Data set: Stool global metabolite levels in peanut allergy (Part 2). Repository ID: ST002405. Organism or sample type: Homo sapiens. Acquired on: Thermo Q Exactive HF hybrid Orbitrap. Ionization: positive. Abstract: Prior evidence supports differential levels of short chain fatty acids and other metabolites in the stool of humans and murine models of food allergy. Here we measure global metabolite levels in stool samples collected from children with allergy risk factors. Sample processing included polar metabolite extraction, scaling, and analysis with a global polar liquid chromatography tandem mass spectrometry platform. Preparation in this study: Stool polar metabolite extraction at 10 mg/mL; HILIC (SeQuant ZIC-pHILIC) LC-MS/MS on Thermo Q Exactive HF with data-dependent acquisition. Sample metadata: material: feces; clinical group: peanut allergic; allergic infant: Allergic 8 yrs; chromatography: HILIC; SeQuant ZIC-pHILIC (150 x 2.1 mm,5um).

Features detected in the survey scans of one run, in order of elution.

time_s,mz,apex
203,471.330,2.1e5
203,487.345,2.0e5
203,440.303,1.7e5
203,558.404,1.7e5
203,539.361,1.7e5
203,595.608,1.6e5
203,269.176,1.5e5
203,483.632,1.5e5
203,509.312,1.5e5
203,405.156,1.5e5
203,541.376,1.5e5
203,474.290,1.5e5
203,351.191,1.3e5
203,215.128,1.3e5
203,436.223,1.3e5
203,537.342,1.2e5
203,169.123,1.2e5
203,459.313,1.2e5
203,253.154,1.2e5
205,333.145,6.8e5
205,430.227,5.4e5
205,469.316,3.8e5
205,182.118,3.0e5
205,140.107,2.8e5
205,484.325,2.7e5
205,518.320,2.6e5
205,351.193,2.4e5
205,425.292,2.4e5
205,349.211,2.2e5
205,319.128,2.1e5
205,314.217,2.1e5
205,438.237,2.0e5
205,340.213,1.9e5
205,493.315,1.8e5
205,328.154,1.8e5
205,349.214,1.8e5
205,449.289,1.7e5
205,179.064,1.7e5
205,796.380,1.6e5
205,303.171,1.5e5
205,448.280,1.3e5
205,354.285,1.2e5
205,309.113,1.2e5
207,591.322,3.6e5
207,467.299,2.6e5
207,471.334,2.0e5
207,510.342,1.9e5
207,234.134,1.7e5
207,320.186,1.5e5
207,488.360,1.3e5
209,294.171,6.5e5
209,353.207,6.4e5
209,156.139,6.1e5
209,220.101,4.2e5
209,495.331,3.6e5
209,591.316,3.5e5
209,469.319,3.0e5
209,606.299,2.9e5
209,486.347,2.8e5
209,342.226,2.6e5
209,451.304,2.3e5
209,345.228,2.0e5
209,99.045,2.0e5
209,203.140,1.7e5
209,265.154,1.6e5
209,369.201,1.5e5
209,528.357,1.4e5
209,475.306,1.4e5
209,259.165,1.3e5
209,228.069,1.2e5
211,342.229,4.7e5
211,460.326,3.4e5
211,425.288,3.3e5
211,141.055,3.0e5
211,451.307,2.9e5
211,327.216,2.9e5
211,304.156,2.7e5
211,399.273,2.6e5
211,458.311,2.2e5
211,467.304,2.2e5
211,453.319,2.1e5
211,452.314,2.0e5
211,136.076,2.0e5
211,253.143,2.0e5
211,338.207,1.9e5
211,450.295,1.7e5
211,241.144,1.7e5
211,416.300,1.7e5
211,312.145,1.7e5
211,346.258,1.6e5
211,381.262,1.5e5
211,412.270,1.5e5
211,329.232,1.5e5
211,511.328,1.5e5
211,395.229,1.4e5
211,356.218,1.4e5
211,218.139,1.3e5
211,293.186,1.3e5
211,149.097,1.2e5
213,244.155,6.8e5
213,362.254,6.5e5
213,443.302,6.2e5
213,609.327,3.8e5
213,296.149,3.6e5
213,337.176,3.1e5
213,452.310,3.1e5
213,311.223,2.8e5
213,441.284,2.6e5
213,423.277,2.3e5
213,213.149,2.3e5
213,300.123,2.2e5
213,347.244,2.2e5
213,346.261,2.1e5
213,440.299,2.1e5
213,414.288,2.1e5
213,167.107,2.1e5
213,456.295,1.8e5
213,430.283,1.7e5
213,288.180,1.6e5
213,353.233,1.6e5
213,513.343,1.5e5
213,344.245,1.5e5
213,297.182,1.4e5
213,270.170,1.4e5
213,395.245,1.3e5
213,405.264,1.3e5
213,384.236,1.2e5
213,274.109,1.2e5
213,283.191,1.2e5
213,428.264,1.2e5
214,607.314,5.3e5
214,609.333,4.9e5
214,255.159,4.8e5
214,441.287,3.9e5
214,327.218,3.8e5
214,237.149,2.9e5
214,458.314,2.8e5
214,399.276,2.8e5
214,397.261,2.8e5
214,314.140,2.8e5
214,240.123,2.7e5
214,460.330,2.7e5
214,185.118,2.6e5
214,283.166,2.2e5
214,219.138,2.2e5
214,530.373,2.1e5
214,257.175,2.1e5
214,395.242,2.0e5
214,429.200,1.9e5
214,528.352,1.9e5
214,329.234,1.9e5
214,386.254,1.9e5
214,262.165,1.9e5
214,344.243,1.9e5
214,347.242,1.9e5
214,430.279,1.9e5
214,209.129,1.9e5
214,245.102,1.8e5
214,373.258,1.8e5
214,388.272,1.8e5
214,358.221,1.7e5
214,414.283,1.7e5
214,168.102,1.7e5
214,360.237,1.6e5
214,253.119,1.6e5
214,610.330,1.6e5
214,439.269,1.6e5
214,390.288,1.5e5
214,371.243,1.5e5
214,245.139,1.5e5
214,291.196,1.5e5
214,468.305,1.5e5
214,378.249,1.5e5
214,360.240,1.5e5
214,281.175,1.4e5
214,369.226,1.4e5
214,151.112,1.3e5
214,402.249,1.3e5
214,298.166,1.3e5
214,605.298,1.3e5
214,415.268,1.2e5
214,285.169,1.2e5
214,356.243,1.2e5
214,415.188,1.2e5
214,400.269,1.2e5
214,432.299,1.2e5
216,470.264,5.9e5
216,209.118,3.7e5
216,530.367,1.8e5
216,191.107,1.8e5
216,181.123,1.7e5
216,592.285,1.2e5
218,470.267,6.8e5
218,297.170,1.4e5
218,215.139,1.3e5
218,237.185,1.2e5
220,291.136,3.7e5
220,416.215,2.9e5
220,496.290,2.1e5
220,192.160,2.0e5
220,152.071,1.5e5
220,212.137,1.2e5
222,148.076,3.8e5
222,173.075,2.3e5
222,354.146,1.9e5
222,136.022,1.5e5
222,227.164,1.3e5
224,117.103,4.5e5
224,239.139,4.4e5
224,199.097,4.0e5
224,302.197,3.6e5
224,154.087,1.5e5
224,230.139,1.4e5
224,258.134,1.3e5
224,175.087,1.2e5
225,222.149,3.8e5
225,302.195,3.6e5
225,416.211,2.8e5
225,204.123,2.3e5
225,280.156,1.7e5
225,256.134,1.6e5
225,337.177,1.4e5
225,118.087,1.4e5
225,183.102,1.2e5
226,186.113,4.7e5
226,252.134,2.9e5
226,243.122,2.1e5
226,256.132,1.7e5
226,305.149,1.6e5
226,232.118,1.5e5
226,244.097,1.3e5
226,165.049,1.3e5
226,288.182,1.2e5
228,212.150,6.8e5
228,136.022,1.5e5
229,143.118,5.1e5
229,354.144,1.9e5
229,88.076,1.4e5
229,611.347,1.2e5
233,210.076,6.0e5
233,231.171,4.8e5
233,238.071,3.7e5
233,252.135,3.5e5
233,198.053,1.4e5
233,136.076,1.4e5
233,219.113,1.4e5
234,266.139,4.2e5
234,132.102,3.5e5
234,309.182,2.9e5
234,205.097,2.1e5
234,103.087,1.8e5
234,185.118,1.8e5
234,342.156,1.7e5
234,118.087,1.5e5
234,213.099,1.4e5
234,287.195,1.3e5
234,152.017,1.2e5
234,227.165,1.2e5
236,472.248,1.7e5
236,236.091,1.4e5
236,242.138,1.2e5
236,249.149,1.2e5
237,230.103,1.3e5
238,271.081,3.2e5
238,128.107,2.0e5
238,595.352,1.6e5
238,169.086,1.5e5
240,288.108,3.5e5
240,201.076,2.4e5
240,236.112,2.3e5
240,86.097,1.6e5
240,185.081,1.5e5
240,247.120,1.3e5
242,210.113,7.3e5
242,342.153,1.8e5
242,220.117,1.5e5
242,146.981,1.4e5
242,230.102,1.4e5
242,474.263,1.3e5
242,205.098,1.2e5
244,239.139,3.0e5
244,308.150,2.9e5
244,288.109,2.6e5
244,265.119,1.2e5
244,139.123,1.2e5
245,231.134,5.7e5
245,271.082,2.7e5
245,197.129,1.7e5
245,244.097,1.4e5
245,247.118,1.3e5
247,104.071,5.9e5
247,148.076,4.9e5
247,305.187,4.2e5
247,234.133,1.9e5
247,215.085,1.3e5
248,151.097,7.2e5
248,225.124,3.5e5
248,110.060,3.5e5
248,230.139,2.4e5
248,113.071,1.9e5
248,194.081,1.8e5
248,323.162,1.8e5
248,141.103,1.4e5
248,140.035,1.4e5
249,243.123,2.0e5
250,213.099,1.6e5
251,211.108,4.6e5
251,238.072,3.2e5
251,195.113,2.6e5
251,151.033,2.0e5
253,168.123,7.0e5
253,266.139,3.3e5
253,100.058,2.4e5
253,174.055,2.3e5
253,259.074,1.3e5
253,218.158,1.3e5
253,129.066,1.2e5
254,228.123,3.2e5
254,230.103,1.5e5
254,140.071,1.2e5
255,183.113,6.8e5
255,239.140,2.3e5
255,116.053,2.1e5
255,130.087,1.7e5
255,227.138,1.3e5
255,210.077,1.2e5
257,130.086,1.7e5
257,74.097,1.6e5
257,240.135,1.4e5
257,240.086,1.3e5
258,251.102,4.1e5
258,140.035,2.9e5
259,112.040,2.7e5
259,243.124,1.9e5
259,128.071,1.4e5
259,174.022,1.4e5
259,241.118,1.2e5
260,250.107,5.3e5
260,129.066,3.4e5
260,198.113,2.7e5
260,134.082,1.3e5
260,111.056,1.2e5
261,302.198,3.1e5
261,308.148,2.8e5
261,86.061,1.4e5
261,172.007,1.3e5
263,231.134,3.7e5
263,220.118,2.1e5
263,269.149,1.3e5
264,135.102,5.2e5
264,162.093,3.1e5
264,230.139,2.6e5
264,142.087,2.5e5
264,191.085,1.9e5
264,152.129,1.9e5
264,231.159,1.7e5
264,244.098,1.4e5
264,128.071,1.3e5
265,252.124,4.4e5
265,181.097,4.4e5
265,268.119,3.0e5
265,163.133,2.2e5
265,173.081,1.5e5
265,323.104,1.4e5
265,223.108,1.3e5
265,163.052,1.3e5
265,230.157,1.2e5
265,213.099,1.2e5
265,335.160,1.2e5
267,159.113,5.0e5
267,234.134,2.4e5
267,191.085,1.9e5
267,323.101,1.8e5
268,246.170,6.9e5
268,251.103,6.4e5
268,206.085,6.1e5
268,88.076,5.0e5
268,236.184,3.4e5
268,239.139,2.7e5
268,201.124,2.4e5
268,215.139,2.3e5
268,118.087,2.2e5
268,240.124,1.9e5
268,194.082,1.8e5
268,199.097,1.8e5
268,244.119,1.7e5
268,199.108,1.7e5
268,127.087,1.6e5
269,217.107,4.4e5
269,350.242,1.7e5
269,240.135,1.6e5
269,217.097,1.2e5
269,280.119,1.2e5
269,243.097,1.2e5
270,250.108,5.7e5
270,268.130,1.5e5
270,242.101,1.5e5
272,268.117,2.9e5
272,128.071,1.8e5
272,350.245,1.7e5
